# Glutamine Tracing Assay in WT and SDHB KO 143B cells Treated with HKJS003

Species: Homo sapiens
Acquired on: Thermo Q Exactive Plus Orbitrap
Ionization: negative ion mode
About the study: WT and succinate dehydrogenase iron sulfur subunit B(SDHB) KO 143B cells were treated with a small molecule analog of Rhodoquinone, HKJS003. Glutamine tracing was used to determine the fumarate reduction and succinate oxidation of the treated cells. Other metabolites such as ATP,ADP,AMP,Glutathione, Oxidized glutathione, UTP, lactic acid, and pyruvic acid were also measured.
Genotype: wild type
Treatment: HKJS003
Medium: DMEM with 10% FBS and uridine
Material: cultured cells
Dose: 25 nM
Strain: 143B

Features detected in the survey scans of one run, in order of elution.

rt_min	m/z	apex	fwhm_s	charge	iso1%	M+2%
2.87	104.024	8.2e4	15	-	-	-
2.87	72.992	7.6e4	7	-	-	-
2.87	230.068	7.6e4	12	-	-	-
2.87	146.046	7.1e4	12	-	-	-
2.87	97.003	6.8e4	22	-	-	-
2.87	123.030	6.8e4	22	-	-	-
2.87	197.058	6.5e4	7	-	-	-
2.87	267.100	6.3e4	9	-	-	-
2.87	154.061	6.2e4	23	-	-	-
2.87	222.078	6.1e4	28	-	-	-
2.87	121.059	6.1e4	12	-	-	-
2.87	227.068	5.9e4	4	-	-	-
2.87	119.035	5.8e4	7	-	-	-
2.87	137.054	5.6e4	10	-	-	-
2.87	282.111	5.6e4	10	-	-	-
2.87	178.073	5.5e4	9	-	-	-
2.87	207.088	5.4e4	9	-	-	-
2.87	246.100	5.2e4	25	-	-	-
2.90	141.066	6.6e4	15	-	-	-
2.90	145.086	6.3e4	134	-	-	-
2.90	190.062	5.8e4	16	-	-	-
2.90	137.071	5.7e4	13	-	-	-
2.90	124.039	5.2e4	42	-	-	-
2.92	213.149	6.5e4	114	-	-	-
2.92	119.043	6.4e4	18	-	-	-
2.92	169.123	6.3e4	128	-	-	-
2.95	186.157	5.4e4	89	-	-	-
2.95	143.915	5.2e4	55	-	-	-
2.97	168.049	5.1e4	6	-	-	-
2.99	552.298	6.3e4	73	-	-	-
3.04	116.042	5.7e4	32	-	-	-
3.07	122.967	5.3e4	35	-	-	-
3.09	117.019	1.6e5	4	-	-	-
3.09	146.054	1.1e5	6	-	-	-
3.09	100.998	9.9e4	6	-	-	-
3.09	142.040	9.7e4	6	-	-	-
3.09	205.073	9.2e4	6	-	-	-
3.09	177.041	8.4e4	4	-	-	-
3.09	76.987	7.6e4	9	-	-	-
3.09	143.035	7.6e4	6	-	-	-
3.09	185.046	7.4e4	12	-	-	-
3.09	193.073	6.8e4	7	-	-	-
3.09	133.065	6.7e4	128	-	-	-
3.09	170.046	6.6e4	6	-	-	-
3.09	117.045	6.3e4	10	-	-	-
3.09	106.044	6.0e4	6	-	-	-
3.09	172.070	6.0e4	6	-	-	-
3.09	135.038	6.0e4	12	-	-	-
3.09	230.068	5.7e4	7	-	-	-
3.09	137.071	5.7e4	16	-	-	-
3.09	97.003	5.4e4	12	-	-	-
3.12	230.105	9.8e4	6	-	-	-
3.12	137.046	6.8e4	12	-	-	-
3.12	79.029	6.6e4	13	-	-	-
3.12	106.036	5.1e4	7	-	-	-
3.19	236.096	1.3e5	151	-	-	-
3.21	220.065	9.1e4	9	-	-	-
3.24	107.037	1.1e5	10	-	-	-
3.24	164.115	7.3e4	140	-	-	-
3.24	79.956	6.4e4	6	-	-	-
3.24	209.045	5.5e4	6	-	-	-
3.26	188.092	2.1e5	10	-	-	-
3.26	142.050	7.8e4	109	-	-	-
3.26	172.040	6.8e4	9	-	-	-
3.29	178.050	2.4e5	9	-	-	-
3.31	192.061	1.1e5	10	-	-	-
3.31	115.014	1.0e5	4	-	-	-
3.34	241.083	1.3e5	12	-	-	-
3.34	176.020	1.2e5	9	-	-	-
3.34	352.041	7.0e4	12	-	-	-
3.36	114.933	5.4e4	47	-	-	-
3.38	176.038	1.4e5	20	-	-	-
3.43	111.044	5.3e4	58	-	-	-
3.46	151.039	5.9e4	35	-	-	-
3.46	99.008	5.5e4	37	-	-	-
3.46	132.039	5.2e4	9	-	-	-
3.48	160.062	8.5e4	12	-	-	-
3.48	115.014	7.1e4	15	-	-	-
3.48	104.024	6.8e4	6	-	-	-
3.48	141.066	5.9e4	18	-	-	-
3.48	122.071	5.2e4	25	-	-	-
3.51	91.039	5.7e4	83	-	-	-
3.55	115.029	5.6e4	12	-	-	-
3.58	454.112	9.2e4	17	1	23	12
3.58	184.069	7.0e4	15	-	-	-
3.60	139.075	9.6e4	18	-	-	-
3.60	150.001	6.9e4	130	-	-	-
3.70	158.035	7.6e4	6	-	-	-
3.70	160.062	7.2e4	9	-	-	-
3.70	182.047	6.2e4	23	-	-	-
3.70	93.045	5.9e4	28	-	-	-
3.70	148.062	5.6e4	25	-	-	-
3.70	106.044	5.2e4	9	-	-	-
3.73	100.998	5.1e4	7	-	-	-
3.77	143.035	5.6e4	6	-	-	-
3.77	137.046	5.2e4	23	-	-	-
3.80	228.932	7.1e4	69	-	-	-
3.85	191.082	1.4e5	19	-	-	-
3.87	150.055	1.8e5	15	-	-	-
3.87	139.975	7.2e4	121	-	-	-
